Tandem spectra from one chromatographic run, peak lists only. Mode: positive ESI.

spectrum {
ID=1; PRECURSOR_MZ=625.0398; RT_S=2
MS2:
622.0293: 1.00
623.0321: 0.19
540.0063: 0.11
477.9893: 0.05
558.0167: 0.04
}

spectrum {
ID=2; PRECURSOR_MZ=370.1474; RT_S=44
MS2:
147.0439: 1.00
192.0896: 0.39
238.0928: 0.22
208.0994: 0.12
148.0498: 0.12
119.0491: 0.08
368.1416: 0.05
188.0700: 0.05
}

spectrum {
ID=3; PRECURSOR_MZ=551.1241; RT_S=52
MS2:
163.0398: 1.00
195.0880: 0.43
429.0703: 0.17
411.0612: 0.13
135.0442: 0.12
164.0419: 0.10
145.0294: 0.08
393.0519: 0.05
237.0060: 0.04
117.0330: 0.04
273.0318: 0.04
196.0914: 0.03
430.0726: 0.03
}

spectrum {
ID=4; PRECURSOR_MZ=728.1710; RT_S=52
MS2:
377.0850: 1.00
163.0394: 0.72
215.0526: 0.16
378.0897: 0.13
185.0222: 0.06
359.0750: 0.06
164.0425: 0.05
355.1059: 0.04
197.0437: 0.03
}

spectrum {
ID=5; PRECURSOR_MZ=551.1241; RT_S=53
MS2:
163.0395: 1.00
195.0883: 0.49
429.0724: 0.21
411.0601: 0.10
164.0437: 0.10
135.0438: 0.09
393.0436: 0.08
145.0296: 0.08
196.0912: 0.06
255.0177: 0.06
273.0265: 0.05
377.0836: 0.04
412.0666: 0.04
237.0093: 0.03
}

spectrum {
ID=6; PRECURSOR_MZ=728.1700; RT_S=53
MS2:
377.0842: 1.00
163.0395: 0.67
215.0530: 0.16
378.0882: 0.14
185.0199: 0.09
359.0749: 0.07
164.0437: 0.06
429.0677: 0.04
197.0416: 0.03
135.0446: 0.03
}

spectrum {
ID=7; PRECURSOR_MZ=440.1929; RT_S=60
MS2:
163.0395: 1.00
440.1902: 0.42
164.0412: 0.15
135.0448: 0.10
145.0272: 0.07
104.1095: 0.07
156.0750: 0.05
207.0661: 0.05
98.0966: 0.04
438.1738: 0.04
438.1457: 0.04
110.0725: 0.04
139.0389: 0.04
165.0437: 0.03
}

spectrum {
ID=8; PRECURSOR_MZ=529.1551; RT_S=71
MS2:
163.0394: 1.00
164.0449: 0.19
145.0306: 0.14
135.0425: 0.11
527.1670: 0.06
195.0894: 0.06
}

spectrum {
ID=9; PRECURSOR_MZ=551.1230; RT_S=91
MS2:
163.0396: 1.00
195.0873: 0.39
197.1291: 0.12
164.0425: 0.10
145.0286: 0.06
196.0925: 0.05
249.0278: 0.04
429.0698: 0.04
411.0617: 0.04
267.0375: 0.03
387.0571: 0.03
231.0195: 0.03
}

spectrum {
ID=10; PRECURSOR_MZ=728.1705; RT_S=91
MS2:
377.0854: 1.00
163.0399: 0.44
378.0881: 0.15
374.0763: 0.08
215.0536: 0.07
585.1145: 0.04
164.0431: 0.04
359.0741: 0.03
429.0712: 0.03
}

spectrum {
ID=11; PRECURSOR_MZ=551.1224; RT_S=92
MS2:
163.0400: 1.00
195.0881: 0.43
197.1286: 0.21
164.0428: 0.07
145.0281: 0.07
267.0426: 0.04
135.0457: 0.03
429.0681: 0.03
411.0626: 0.03
}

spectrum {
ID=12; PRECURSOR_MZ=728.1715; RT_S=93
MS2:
377.0845: 1.00
163.0399: 0.55
378.0880: 0.13
374.0792: 0.08
215.0526: 0.07
585.1073: 0.05
429.0725: 0.04
164.0451: 0.04
197.0400: 0.04
379.0950: 0.03
405.0710: 0.03
}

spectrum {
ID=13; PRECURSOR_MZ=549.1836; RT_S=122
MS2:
195.0884: 1.00
163.0397: 0.27
196.0910: 0.11
138.0669: 0.06
}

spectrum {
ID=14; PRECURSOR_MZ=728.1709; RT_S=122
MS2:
377.0852: 1.00
163.0397: 0.43
378.0884: 0.12
374.0772: 0.07
585.1113: 0.04
355.1018: 0.04
164.0422: 0.04
411.0606: 0.03
}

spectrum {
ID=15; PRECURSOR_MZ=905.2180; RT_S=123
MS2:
163.0396: 1.00
374.0769: 0.77
551.1242: 0.47
551.6260: 0.26
585.1130: 0.21
747.1450: 0.18
164.0437: 0.12
748.1483: 0.11
552.1265: 0.08
375.0815: 0.08
429.0739: 0.06
195.0899: 0.06
586.1183: 0.05
567.1013: 0.05
}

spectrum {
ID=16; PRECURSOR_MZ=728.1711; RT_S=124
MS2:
377.0853: 1.00
163.0398: 0.43
378.0888: 0.12
374.0775: 0.06
585.1129: 0.05
164.0432: 0.04
355.1021: 0.04
411.0610: 0.04
}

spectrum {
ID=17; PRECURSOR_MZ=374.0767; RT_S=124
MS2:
163.0398: 1.00
135.0446: 0.26
273.0276: 0.19
145.0268: 0.14
255.0181: 0.14
237.0079: 0.08
231.0197: 0.07
117.0353: 0.06
249.0292: 0.06
143.0023: 0.06
195.0886: 0.06
164.0433: 0.05
124.9899: 0.05
185.0145: 0.05
}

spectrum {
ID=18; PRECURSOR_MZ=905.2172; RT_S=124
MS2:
163.0396: 1.00
374.0770: 0.71
551.1240: 0.50
551.6251: 0.33
747.1435: 0.24
585.1139: 0.20
375.0785: 0.11
164.0431: 0.11
552.1249: 0.09
748.1425: 0.08
411.0605: 0.08
567.1010: 0.07
586.1168: 0.07
429.0702: 0.06
}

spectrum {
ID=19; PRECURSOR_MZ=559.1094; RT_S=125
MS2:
163.0394: 1.00
409.0215: 0.17
164.0438: 0.13
135.0470: 0.08
377.0832: 0.07
372.9974: 0.07
378.9901: 0.07
145.0276: 0.06
363.0170: 0.05
410.0309: 0.05
206.0827: 0.05
330.9932: 0.05
252.9811: 0.04
195.0909: 0.04
}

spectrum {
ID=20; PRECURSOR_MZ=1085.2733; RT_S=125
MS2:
377.0851: 1.00
551.1232: 0.24
163.0398: 0.21
378.0886: 0.19
374.0762: 0.19
551.6249: 0.14
747.1446: 0.07
552.1238: 0.06
585.1138: 0.04
379.0896: 0.03
}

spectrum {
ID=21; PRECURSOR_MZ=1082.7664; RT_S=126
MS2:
377.0852: 1.00
551.1238: 0.23
374.0776: 0.22
163.0402: 0.21
378.0898: 0.14
551.6248: 0.13
552.1287: 0.07
747.1454: 0.06
585.1089: 0.04
}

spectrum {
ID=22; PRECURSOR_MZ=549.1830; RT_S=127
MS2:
195.0883: 1.00
163.0398: 0.45
196.0905: 0.11
138.0664: 0.05
164.0434: 0.04
411.0614: 0.03
}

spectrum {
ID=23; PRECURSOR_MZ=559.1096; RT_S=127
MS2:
163.0401: 1.00
409.0231: 0.15
164.0426: 0.10
145.0291: 0.07
378.9879: 0.07
377.0879: 0.05
252.9789: 0.05
330.9896: 0.05
195.0902: 0.04
177.0552: 0.04
206.0787: 0.04
135.0453: 0.04
410.0241: 0.03
}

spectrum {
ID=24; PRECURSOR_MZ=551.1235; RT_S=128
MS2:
195.0885: 1.00
163.0395: 0.92
429.0709: 0.12
164.0434: 0.10
411.0595: 0.07
196.0921: 0.07
135.0452: 0.07
145.0296: 0.06
138.0670: 0.04
430.0745: 0.04
393.0478: 0.04
255.0183: 0.04
273.0291: 0.04
117.0350: 0.03
}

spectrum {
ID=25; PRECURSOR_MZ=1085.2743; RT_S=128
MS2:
377.0849: 1.00
163.0396: 0.27
378.0887: 0.20
747.1441: 0.10
374.0774: 0.08
551.1249: 0.06
551.6277: 0.04
748.1444: 0.03
379.0919: 0.03
}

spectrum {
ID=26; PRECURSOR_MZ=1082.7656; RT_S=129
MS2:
377.0847: 1.00
163.0398: 0.31
378.0887: 0.15
747.1430: 0.09
374.0753: 0.07
551.1240: 0.06
551.6268: 0.04
164.0423: 0.03
748.1505: 0.03
379.0915: 0.03
355.1013: 0.03
}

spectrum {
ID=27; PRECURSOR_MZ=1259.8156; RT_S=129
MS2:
163.0395: 1.00
551.1217: 0.51
747.1435: 0.50
374.0755: 0.36
551.6258: 0.24
377.0831: 0.21
748.1494: 0.16
355.1000: 0.13
552.1257: 0.12
164.0435: 0.09
749.1445: 0.08
585.1151: 0.06
552.6320: 0.06
553.1308: 0.03
}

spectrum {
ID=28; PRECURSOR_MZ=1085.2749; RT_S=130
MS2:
377.0849: 1.00
163.0399: 0.19
378.0879: 0.18
747.1440: 0.10
374.0773: 0.04
379.0886: 0.04
551.1259: 0.03
}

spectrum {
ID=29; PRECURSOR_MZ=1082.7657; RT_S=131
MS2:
377.0856: 1.00
163.0399: 0.24
378.0889: 0.12
747.1432: 0.06
355.1024: 0.05
374.0783: 0.03
}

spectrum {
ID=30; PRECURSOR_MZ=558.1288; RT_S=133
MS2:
163.0395: 1.00
177.0558: 0.30
145.0304: 0.21
429.0748: 0.08
117.0348: 0.07
330.9868: 0.06
164.0408: 0.06
135.0448: 0.06
443.0847: 0.05
146.0343: 0.05
252.9809: 0.05
409.0263: 0.04
556.2059: 0.04
378.9915: 0.04
}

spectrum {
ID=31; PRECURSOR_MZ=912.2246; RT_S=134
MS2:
163.0403: 1.00
177.0563: 0.32
747.1478: 0.30
409.0218: 0.14
748.1490: 0.13
761.1646: 0.12
145.0294: 0.10
763.1117: 0.08
164.0406: 0.07
378.9928: 0.07
178.0616: 0.06
585.1057: 0.06
745.1061: 0.05
411.0609: 0.04
}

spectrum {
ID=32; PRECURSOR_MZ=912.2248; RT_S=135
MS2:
163.0397: 1.00
177.0553: 0.37
747.1479: 0.27
409.0230: 0.15
748.1488: 0.14
761.1631: 0.13
410.0257: 0.07
164.0431: 0.06
145.0303: 0.06
571.0551: 0.06
557.1186: 0.05
729.1409: 0.05
585.1214: 0.05
763.1223: 0.05
}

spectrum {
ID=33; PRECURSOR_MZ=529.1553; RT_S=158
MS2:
163.0396: 1.00
195.0880: 0.22
164.0416: 0.14
135.0450: 0.10
145.0272: 0.05
}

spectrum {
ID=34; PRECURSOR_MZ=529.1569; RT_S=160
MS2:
163.0403: 1.00
195.0897: 0.15
164.0440: 0.12
135.0445: 0.09
145.0291: 0.06
117.0345: 0.05
194.0808: 0.04
}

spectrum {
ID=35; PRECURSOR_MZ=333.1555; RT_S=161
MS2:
163.0395: 1.00
120.0824: 0.29
145.0284: 0.15
135.0442: 0.13
231.1131: 0.11
111.0446: 0.11
117.0334: 0.08
181.0497: 0.08
186.0923: 0.04
331.1343: 0.03
139.0379: 0.03
}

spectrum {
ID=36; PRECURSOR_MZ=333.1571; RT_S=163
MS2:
163.0393: 1.00
135.0455: 0.20
120.0804: 0.17
145.0293: 0.16
111.0439: 0.14
117.0308: 0.05
181.0520: 0.04
}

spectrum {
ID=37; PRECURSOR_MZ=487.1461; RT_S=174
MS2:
163.0399: 1.00
164.0428: 0.15
145.0295: 0.09
135.0458: 0.06
327.1392: 0.04
487.1504: 0.03
312.1136: 0.03
195.0899: 0.03
485.2045: 0.03
}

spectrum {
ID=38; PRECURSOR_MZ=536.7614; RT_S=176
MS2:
283.0611: 1.00
325.0720: 0.51
163.0391: 0.37
255.0656: 0.30
301.0703: 0.22
137.0234: 0.18
284.0648: 0.15
534.1962: 0.13
242.0574: 0.13
265.0518: 0.12
181.0970: 0.12
535.2240: 0.11
307.1813: 0.11
166.0977: 0.10
}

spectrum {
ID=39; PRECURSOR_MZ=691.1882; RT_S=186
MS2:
283.0595: 1.00
255.0671: 0.46
325.0709: 0.41
163.0388: 0.32
295.0597: 0.30
284.0616: 0.14
297.0771: 0.12
301.0694: 0.11
457.1128: 0.11
147.0425: 0.10
499.1276: 0.09
256.0688: 0.08
269.0814: 0.08
337.0919: 0.07
}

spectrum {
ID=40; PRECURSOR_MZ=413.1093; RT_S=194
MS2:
163.0388: 1.00
135.0423: 0.21
219.0645: 0.18
145.0282: 0.09
177.0522: 0.09
201.0570: 0.09
164.0438: 0.08
117.0351: 0.08
147.0459: 0.07
173.0614: 0.07
411.1709: 0.06
81.0355: 0.05
396.1519: 0.05
149.0613: 0.05
}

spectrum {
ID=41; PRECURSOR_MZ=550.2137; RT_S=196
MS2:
211.1445: 1.00
212.1473: 0.14
163.0394: 0.11
548.2195: 0.06
297.0794: 0.04
166.0983: 0.03
}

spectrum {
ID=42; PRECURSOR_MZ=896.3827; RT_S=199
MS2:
177.0552: 1.00
599.1298: 0.22
163.0403: 0.16
178.0589: 0.15
388.0981: 0.11
443.0851: 0.11
600.1280: 0.09
145.0280: 0.07
211.1466: 0.07
337.0900: 0.06
894.2999: 0.05
516.2467: 0.05
382.1311: 0.05
556.1335: 0.05
}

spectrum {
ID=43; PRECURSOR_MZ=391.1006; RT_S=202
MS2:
391.0991: 1.00
177.0554: 0.84
145.0281: 0.50
215.0551: 0.23
199.0376: 0.20
287.0408: 0.15
149.0610: 0.15
117.0359: 0.12
146.0313: 0.12
163.0395: 0.11
197.0420: 0.11
269.0370: 0.10
178.0595: 0.10
161.0121: 0.08
}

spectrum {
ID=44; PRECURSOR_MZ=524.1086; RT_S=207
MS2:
163.0395: 1.00
177.0553: 0.19
522.2085: 0.17
334.1077: 0.17
172.0736: 0.16
337.0882: 0.14
521.2209: 0.14
135.0451: 0.11
393.0507: 0.10
273.0265: 0.10
237.0056: 0.09
365.0713: 0.09
145.0297: 0.08
287.0857: 0.08
}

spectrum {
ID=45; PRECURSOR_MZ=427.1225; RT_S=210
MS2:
163.0394: 1.00
145.0298: 0.11
135.0444: 0.10
164.0418: 0.10
196.1438: 0.05
117.0356: 0.04
425.1722: 0.03
}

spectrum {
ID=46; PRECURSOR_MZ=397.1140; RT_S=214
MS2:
163.0393: 1.00
135.0464: 0.22
145.0297: 0.14
164.0435: 0.13
117.0327: 0.05
}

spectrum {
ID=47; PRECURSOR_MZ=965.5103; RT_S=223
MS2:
285.1855: 1.00
303.1965: 0.41
286.1892: 0.21
304.1996: 0.09
239.1803: 0.08
145.0506: 0.05
229.1235: 0.04
257.1545: 0.04
163.0612: 0.04
}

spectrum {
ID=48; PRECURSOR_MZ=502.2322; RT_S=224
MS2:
163.0389: 1.00
285.1852: 0.81
147.0435: 0.45
500.2065: 0.38
200.0453: 0.36
170.0326: 0.36
137.0594: 0.29
482.1521: 0.28
499.1784: 0.25
120.0825: 0.24
311.0902: 0.24
500.1511: 0.22
326.1013: 0.21
310.1456: 0.21
}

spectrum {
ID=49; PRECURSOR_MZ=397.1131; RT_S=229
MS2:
163.0390: 1.00
145.0288: 0.21
135.0463: 0.11
395.1635: 0.10
177.0590: 0.08
164.0424: 0.05
262.0896: 0.05
378.1536: 0.05
394.1825: 0.04
195.0861: 0.04
136.0455: 0.04
325.1378: 0.04
199.0750: 0.04
308.1198: 0.04
}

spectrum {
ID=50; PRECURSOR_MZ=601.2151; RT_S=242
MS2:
163.0401: 1.00
229.1064: 0.16
601.2174: 0.15
164.0436: 0.13
247.1174: 0.10
598.2402: 0.09
145.0491: 0.09
599.2600: 0.09
145.0287: 0.09
599.2072: 0.08
245.0804: 0.08
598.2746: 0.08
407.1108: 0.07
135.0448: 0.07
}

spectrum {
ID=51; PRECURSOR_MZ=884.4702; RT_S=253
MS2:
409.2439: 1.00
522.3288: 0.48
381.2504: 0.40
86.0973: 0.23
609.3620: 0.21
296.1593: 0.20
147.0786: 0.20
523.3331: 0.20
163.0406: 0.19
410.2453: 0.16
363.1554: 0.13
882.3050: 0.11
476.2435: 0.11
610.3651: 0.10
}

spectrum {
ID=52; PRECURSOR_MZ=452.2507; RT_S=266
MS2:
110.0727: 1.00
227.1140: 0.19
452.2459: 0.16
198.1487: 0.10
363.2053: 0.10
209.0998: 0.09
133.0307: 0.07
111.0729: 0.06
177.0553: 0.05
145.0311: 0.05
449.2301: 0.05
450.1546: 0.05
137.0630: 0.04
163.0378: 0.04
}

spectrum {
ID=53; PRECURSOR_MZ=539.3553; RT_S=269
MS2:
86.0979: 1.00
296.1606: 0.58
381.2500: 0.49
409.2456: 0.43
268.1649: 0.31
163.0392: 0.17
199.1804: 0.16
382.2546: 0.12
410.2532: 0.12
227.1765: 0.10
522.3249: 0.08
87.1011: 0.07
183.0758: 0.07
255.0657: 0.06
}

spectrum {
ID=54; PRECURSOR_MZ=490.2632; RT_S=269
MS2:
329.1748: 1.00
147.0447: 0.67
490.2634: 0.37
311.1633: 0.32
330.1787: 0.19
293.1543: 0.12
149.0612: 0.11
297.0766: 0.10
148.0474: 0.09
163.0397: 0.08
161.0597: 0.07
237.1281: 0.05
312.1693: 0.05
307.1734: 0.04
}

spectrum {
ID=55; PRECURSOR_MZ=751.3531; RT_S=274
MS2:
751.3528: 1.00
748.3375: 0.03
748.4206: 0.02
749.2971: 0.02
749.3538: 0.02
247.1181: 0.02
449.1647: 0.02
748.2799: 0.02
145.0535: 0.01
384.1601: 0.01
393.1655: 0.01
120.0810: 0.01
748.2216: 0.01
385.1741: 0.01
}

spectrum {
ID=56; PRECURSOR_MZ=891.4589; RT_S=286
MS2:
407.1945: 1.00
227.1033: 0.68
372.1939: 0.28
485.2743: 0.23
390.1687: 0.23
889.5391: 0.22
120.0827: 0.21
408.1934: 0.21
199.1096: 0.18
457.2809: 0.14
136.0778: 0.13
86.0975: 0.12
362.1711: 0.11
163.0389: 0.10
}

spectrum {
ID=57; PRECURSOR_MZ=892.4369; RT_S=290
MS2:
408.1767: 1.00
409.1767: 0.26
227.1037: 0.20
120.0816: 0.17
199.1090: 0.09
163.0383: 0.09
372.1925: 0.07
890.3099: 0.06
211.1394: 0.05
890.3924: 0.05
485.2771: 0.05
86.0972: 0.05
183.1514: 0.05
312.1302: 0.05
}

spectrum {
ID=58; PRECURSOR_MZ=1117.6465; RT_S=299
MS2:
1117.6509: 1.00
760.4601: 0.28
873.5431: 0.23
489.3083: 0.14
590.3604: 0.13
671.4112: 0.13
390.2416: 0.10
761.4645: 0.09
986.6244: 0.09
689.4224: 0.08
672.4180: 0.08
874.5399: 0.07
163.0406: 0.05
572.3477: 0.05
}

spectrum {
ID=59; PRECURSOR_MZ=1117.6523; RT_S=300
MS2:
1117.6526: 1.00
760.4675: 0.17
163.0423: 0.13
687.3295: 0.09
873.5474: 0.09
247.1192: 0.08
671.4124: 0.07
229.1108: 0.07
874.5526: 0.06
986.6239: 0.06
298.1752: 0.06
688.3217: 0.06
390.2392: 0.05
1115.5573: 0.05
}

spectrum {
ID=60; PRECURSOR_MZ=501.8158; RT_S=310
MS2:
180.1024: 1.00
152.1074: 0.70
86.0985: 0.48
459.2952: 0.44
293.1881: 0.38
245.1853: 0.29
132.1029: 0.26
211.1454: 0.26
360.2284: 0.25
388.2237: 0.24
487.2916: 0.23
157.1340: 0.22
183.1499: 0.18
390.2423: 0.18
}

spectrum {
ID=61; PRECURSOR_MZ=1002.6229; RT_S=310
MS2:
1002.6237: 1.00
760.4596: 0.05
671.4116: 0.04
489.3090: 0.04
590.3572: 0.04
873.5480: 0.04
761.4545: 0.03
390.2393: 0.03
689.4213: 0.03
572.3429: 0.02
690.4256: 0.01
672.4144: 0.01
591.3621: 0.01
360.2354: 0.01
}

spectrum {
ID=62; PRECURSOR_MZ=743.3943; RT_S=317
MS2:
316.1869: 1.00
281.1507: 0.81
183.1509: 0.53
211.1446: 0.40
428.2220: 0.31
282.1541: 0.23
317.1948: 0.17
70.0664: 0.13
429.2208: 0.11
525.2664: 0.10
219.1339: 0.06
298.1712: 0.06
212.1474: 0.06
318.1963: 0.05
}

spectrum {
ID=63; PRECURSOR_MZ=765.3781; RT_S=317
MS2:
765.3805: 1.00
632.3391: 0.09
678.3469: 0.06
748.3659: 0.05
582.2899: 0.04
747.3707: 0.04
583.2934: 0.03
660.3271: 0.03
120.0802: 0.03
679.3444: 0.03
633.3281: 0.02
163.0406: 0.02
762.3596: 0.02
703.3710: 0.02
}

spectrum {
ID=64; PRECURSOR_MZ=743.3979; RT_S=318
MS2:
316.1876: 1.00
281.1505: 0.91
183.1503: 0.73
211.1459: 0.55
428.2185: 0.35
317.1893: 0.22
525.2704: 0.14
184.1506: 0.13
282.1501: 0.12
429.2201: 0.12
219.1350: 0.11
70.0669: 0.11
212.1484: 0.09
400.2233: 0.07
}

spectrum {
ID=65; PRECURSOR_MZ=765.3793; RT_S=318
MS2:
765.3805: 1.00
632.3442: 0.10
678.3494: 0.08
582.2979: 0.06
633.3535: 0.05
748.3602: 0.04
747.3681: 0.04
449.2473: 0.03
163.0432: 0.03
763.3102: 0.03
660.3456: 0.03
282.1837: 0.02
495.2603: 0.02
763.2429: 0.02
}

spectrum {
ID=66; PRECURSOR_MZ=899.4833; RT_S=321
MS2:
229.1559: 1.00
473.2741: 0.52
427.2217: 0.30
409.2088: 0.22
524.2753: 0.15
474.2796: 0.15
296.1269: 0.14
230.1594: 0.13
314.1400: 0.13
410.2048: 0.12
217.1314: 0.10
159.0920: 0.08
671.3430: 0.08
897.4408: 0.08
}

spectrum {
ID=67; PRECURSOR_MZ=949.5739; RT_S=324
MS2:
949.5767: 1.00
947.5546: 0.12
630.4242: 0.09
163.0414: 0.09
309.2148: 0.08
947.4420: 0.06
183.1493: 0.06
459.1591: 0.06
}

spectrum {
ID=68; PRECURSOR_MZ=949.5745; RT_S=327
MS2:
949.5751: 1.00
630.4218: 0.09
263.1775: 0.08
517.3356: 0.03
947.4993: 0.03
802.5074: 0.03
309.2181: 0.03
320.1582: 0.03
86.1014: 0.03
291.1728: 0.03
120.0819: 0.03
947.4346: 0.03
229.1555: 0.02
427.7277: 0.02
}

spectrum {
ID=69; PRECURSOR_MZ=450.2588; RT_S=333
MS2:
450.2575: 1.00
337.1732: 0.93
224.0888: 0.19
338.1763: 0.14
178.0803: 0.07
267.1692: 0.06
291.1625: 0.06
154.0841: 0.05
206.0789: 0.05
}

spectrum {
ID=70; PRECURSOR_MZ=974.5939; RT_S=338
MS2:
974.5865: 1.00
120.0808: 0.05
}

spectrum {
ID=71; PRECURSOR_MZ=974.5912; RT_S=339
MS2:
974.5883: 1.00
861.5090: 0.03
862.5060: 0.02
520.3095: 0.01
972.3717: 0.01
163.0385: 0.01
971.4803: 0.01
245.1126: 0.01
}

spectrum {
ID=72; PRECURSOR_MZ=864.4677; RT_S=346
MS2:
864.4683: 1.00
703.4369: 0.07
731.4321: 0.03
86.0977: 0.02
749.4535: 0.02
704.4414: 0.02
821.4440: 0.02
590.3536: 0.02
483.2847: 0.01
732.4413: 0.01
820.4594: 0.01
}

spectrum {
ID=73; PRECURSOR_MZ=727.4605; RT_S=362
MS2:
412.2453: 1.00
483.2827: 0.82
394.2338: 0.70
313.1765: 0.53
484.2840: 0.28
295.1663: 0.28
413.2476: 0.27
395.2365: 0.20
384.2506: 0.12
185.1284: 0.09
245.1869: 0.08
596.3655: 0.08
314.1787: 0.07
157.1346: 0.07
}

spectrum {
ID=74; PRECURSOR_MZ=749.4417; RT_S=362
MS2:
749.4417: 1.00
636.3583: 0.13
637.3600: 0.05
590.3493: 0.02
523.2703: 0.02
705.4182: 0.01
721.3831: 0.01
437.2689: 0.01
592.3302: 0.01
618.3515: 0.01
638.3621: 0.01
591.3542: 0.01
731.4249: 0.01
538.3245: 0.01
}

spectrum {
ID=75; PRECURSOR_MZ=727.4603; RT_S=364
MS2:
412.2452: 1.00
483.2818: 0.76
394.2337: 0.72
313.1761: 0.58
295.1659: 0.37
413.2476: 0.26
395.2403: 0.22
484.2855: 0.19
384.2494: 0.18
314.1803: 0.13
72.0825: 0.11
157.1342: 0.09
185.1292: 0.09
245.1862: 0.09
}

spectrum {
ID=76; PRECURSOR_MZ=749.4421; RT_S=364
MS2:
749.4414: 1.00
636.3594: 0.17
637.3636: 0.06
523.2725: 0.03
592.3296: 0.02
590.3423: 0.02
638.3672: 0.01
705.4113: 0.01
591.3447: 0.01
120.0808: 0.01
618.3497: 0.01
}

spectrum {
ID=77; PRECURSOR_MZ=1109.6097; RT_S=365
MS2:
483.2822: 1.00
596.3685: 0.57
412.2454: 0.51
709.4481: 0.32
394.2335: 0.23
484.2856: 0.20
597.3654: 0.16
627.3309: 0.12
413.2505: 0.12
381.2109: 0.11
537.3445: 0.11
710.4448: 0.10
313.1760: 0.09
466.3056: 0.09
}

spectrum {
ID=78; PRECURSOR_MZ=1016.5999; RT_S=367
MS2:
1016.5989: 1.00
1014.9690: 0.05
}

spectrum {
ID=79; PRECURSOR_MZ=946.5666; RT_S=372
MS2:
946.5662: 1.00
832.4658: 0.07
}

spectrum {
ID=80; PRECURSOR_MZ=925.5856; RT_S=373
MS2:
590.3538: 1.00
491.2865: 0.94
509.2981: 0.71
679.4007: 0.69
309.1819: 0.68
408.2523: 0.58
608.3666: 0.40
591.3558: 0.36
680.4037: 0.35
492.2906: 0.29
281.1863: 0.28
792.4919: 0.23
409.2535: 0.21
196.0955: 0.15
}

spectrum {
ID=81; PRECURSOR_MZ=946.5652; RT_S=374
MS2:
946.5665: 1.00
832.4696: 0.11
437.1964: 0.09
833.4743: 0.07
}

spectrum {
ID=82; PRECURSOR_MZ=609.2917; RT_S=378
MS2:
195.0886: 1.00
119.0865: 0.34
135.0811: 0.27
437.1905: 0.09
133.0688: 0.06
438.2050: 0.05
196.0912: 0.05
348.2280: 0.04
415.2097: 0.04
147.0634: 0.04
}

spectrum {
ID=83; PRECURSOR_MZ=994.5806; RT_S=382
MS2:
483.2823: 1.00
596.3636: 0.47
412.2461: 0.45
484.2878: 0.29
512.3091: 0.29
394.2343: 0.22
597.3677: 0.18
583.3447: 0.17
709.4518: 0.14
413.2484: 0.11
513.3124: 0.09
399.2227: 0.08
485.2907: 0.07
710.4573: 0.06
}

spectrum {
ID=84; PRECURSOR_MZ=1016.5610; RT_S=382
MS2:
1016.5643: 1.00
406.2266: 0.04
}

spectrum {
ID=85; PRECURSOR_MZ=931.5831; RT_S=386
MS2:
931.5851: 1.00
}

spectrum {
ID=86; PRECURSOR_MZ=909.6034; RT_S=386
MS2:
295.2023: 1.00
477.3081: 0.75
576.3765: 0.69
665.4275: 0.65
182.1184: 0.60
394.2715: 0.54
495.3187: 0.49
577.3794: 0.31
594.3868: 0.28
666.4256: 0.26
778.5085: 0.20
478.3070: 0.20
395.2734: 0.20
296.2075: 0.18
}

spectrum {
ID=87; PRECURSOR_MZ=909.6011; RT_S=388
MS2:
576.3761: 1.00
477.3078: 0.93
295.2021: 0.85
665.4223: 0.78
182.1172: 0.73
394.2714: 0.73
495.3174: 0.62
594.3871: 0.33
666.4297: 0.32
577.3812: 0.31
395.2774: 0.27
478.3107: 0.23
366.2741: 0.20
595.3926: 0.18
}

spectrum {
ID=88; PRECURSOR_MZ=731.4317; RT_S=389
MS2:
731.4312: 1.00
618.3507: 0.20
619.3544: 0.08
572.3398: 0.06
337.2803: 0.06
437.2672: 0.05
}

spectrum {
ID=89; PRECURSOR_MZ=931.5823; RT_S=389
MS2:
931.5837: 1.00
325.2141: 0.04
712.6912: 0.03
818.5091: 0.03
438.2987: 0.03
}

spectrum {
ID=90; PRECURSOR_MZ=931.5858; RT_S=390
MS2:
931.5825: 1.00
438.2965: 0.10
377.1821: 0.09
325.2132: 0.08
551.3813: 0.05
86.0972: 0.04
818.5099: 0.04
378.1838: 0.04
439.3001: 0.03
302.1506: 0.03
819.5049: 0.03
379.1841: 0.02
}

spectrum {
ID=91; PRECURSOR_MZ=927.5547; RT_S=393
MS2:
377.1829: 1.00
438.2973: 0.56
325.2135: 0.44
378.1866: 0.19
551.3810: 0.18
439.3037: 0.17
155.0819: 0.15
326.2140: 0.13
490.2675: 0.11
223.1067: 0.11
302.1459: 0.09
552.3846: 0.08
280.1246: 0.07
86.0986: 0.07
}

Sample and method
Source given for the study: food metagenome
MS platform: maXis
Preparation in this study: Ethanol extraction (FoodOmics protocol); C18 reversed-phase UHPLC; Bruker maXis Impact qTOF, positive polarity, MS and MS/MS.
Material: coffee
Extract: ethanol
Method: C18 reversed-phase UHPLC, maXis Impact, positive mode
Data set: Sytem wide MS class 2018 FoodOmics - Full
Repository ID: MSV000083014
